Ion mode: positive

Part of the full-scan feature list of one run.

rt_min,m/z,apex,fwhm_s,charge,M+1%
8.60,413.266,4.4e5,5,1,19
8.60,391.283,7.4e4,5,1,23
8.67,234.040,2.2e4,142,1,13
8.75,338.342,7.1e5,3,1,18
9.00,304.303,3.6e4,2,-,-
9.56,553.389,6.4e4,3,1,28
9.56,531.408,3.1e4,3,-,-
10.00,209.203,2.1e4,3,-,-
10.15,518.494,3.1e4,4,1,30
10.16,558.486,4.5e4,4,1,33
10.16,125.084,2.1e4,145,-,-
10.21,429.373,4.9e4,3,-,-
10.21,430.378,2.8e4,4,1,21
10.50,369.353,6.1e4,1,-,-
10.57,102.128,4.7e4,6,1,6
10.58,144.983,1.7e6,2,1,3
10.58,103.956,1.0e6,2,1,1
10.58,493.312,7.7e4,3,1,22
10.58,537.339,7.6e4,3,1,25
10.58,581.367,7.4e4,2,1,24
10.58,449.288,6.0e4,3,1,19
10.58,625.393,4.9e4,2,1,28
10.58,147.103,4.1e4,1,-,-
10.58,405.261,4.0e4,2,1,21
10.58,413.266,3.5e4,2,1,21
10.58,669.416,2.7e4,3,1,32
10.58,118.122,2.6e4,6,-,-
10.58,106.059,2.4e4,1,-,-
10.59,124.088,2.5e5,6,-,-
10.59,226.952,4.1e4,2,-,-
10.59,165.112,2.2e4,2,-,-
10.59,725.554,6.7e5,1,-,-
10.59,778.535,4.7e5,1,1,33
10.59,804.549,4.1e5,2,1,32
10.59,752.521,3.9e5,1,-,-
10.59,850.552,3.7e5,1,1,36
10.59,828.550,2.3e5,1,1,37
10.59,848.540,2.2e5,1,-,-
10.59,876.569,1.9e5,1,-,-
10.59,820.511,1.2e5,2,-,-
10.59,802.535,1.1e5,2,1,28
10.59,854.564,9.9e4,1,1,35
10.59,846.522,9.9e4,1,1,31
10.59,247.167,8.1e4,1,-,-
10.59,900.564,7.1e4,1,-,-
10.59,872.534,6.5e4,2,-,-
10.59,874.551,5.7e4,1,-,-
10.59,878.580,5.6e4,1,-,-
10.59,822.529,5.0e4,2,-,-
10.59,230.141,4.9e4,2,-,-
10.59,896.536,3.9e4,1,-,-
10.59,261.130,2.9e4,2,-,-
10.59,305.156,2.7e4,2,-,-
10.60,782.565,2.0e6,2,1,37
10.60,808.582,1.2e6,2,1,32
10.60,780.551,1.1e6,2,1,37
10.60,806.564,5.6e5,2,1,40
10.60,832.579,4.5e5,2,1,38
10.60,754.536,1.2e5,2,1,35
10.60,141.984,1.0e5,2,-,-
10.60,766.568,8.2e4,1,-,-
10.60,782.851,6.9e4,1,-,-
10.60,349.183,4.3e4,2,1,13
10.60,816.584,3.4e4,2,1,33
10.60,723.495,2.2e4,2,-,-
10.60,810.596,9.2e5,2,1,33
10.60,756.551,5.3e5,2,1,30
10.60,214.918,2.4e5,2,-,-
10.60,836.609,4.6e4,2,1,37
10.60,239.966,4.1e4,1,-,-
10.60,790.554,4.1e4,2,1,68
10.60,344.873,4.0e4,1,-,-
10.60,764.544,3.6e4,2,1,34
10.60,474.832,2.9e4,1,-,-
10.60,494.809,2.4e4,1,-,-
10.61,760.586,4.0e6,2,1,30
10.61,758.567,2.4e6,2,1,31
10.61,786.600,1.9e6,2,1,37
10.61,703.572,8.7e5,2,1,28
10.61,784.580,8.7e5,2,1,33
10.61,730.538,3.3e5,2,-,-
10.61,734.566,2.4e5,2,1,28
10.61,399.768,2.1e5,2,2,43
10.61,732.554,2.0e5,2,1,32
10.61,478.330,1.9e5,2,1,20
10.61,731.602,1.7e5,2,-,-
10.61,744.576,1.7e5,2,-,-
10.61,371.264,1.4e5,2,2,38
10.61,398.762,1.4e5,2,2,38
10.61,760.864,1.4e5,2,1,6
10.61,412.776,1.1e5,2,2,41
10.61,768.569,1.0e5,2,-,-
10.61,770.607,9.0e4,2,1,31
10.61,774.606,7.4e4,2,1,33
10.61,794.597,7.3e4,2,1,28
10.61,504.344,6.9e4,2,1,25
10.61,724.519,6.8e4,2,-,-
10.61,758.849,6.3e4,2,-,-
10.61,506.359,6.1e4,2,1,26
10.61,745.591,5.8e4,2,-,-
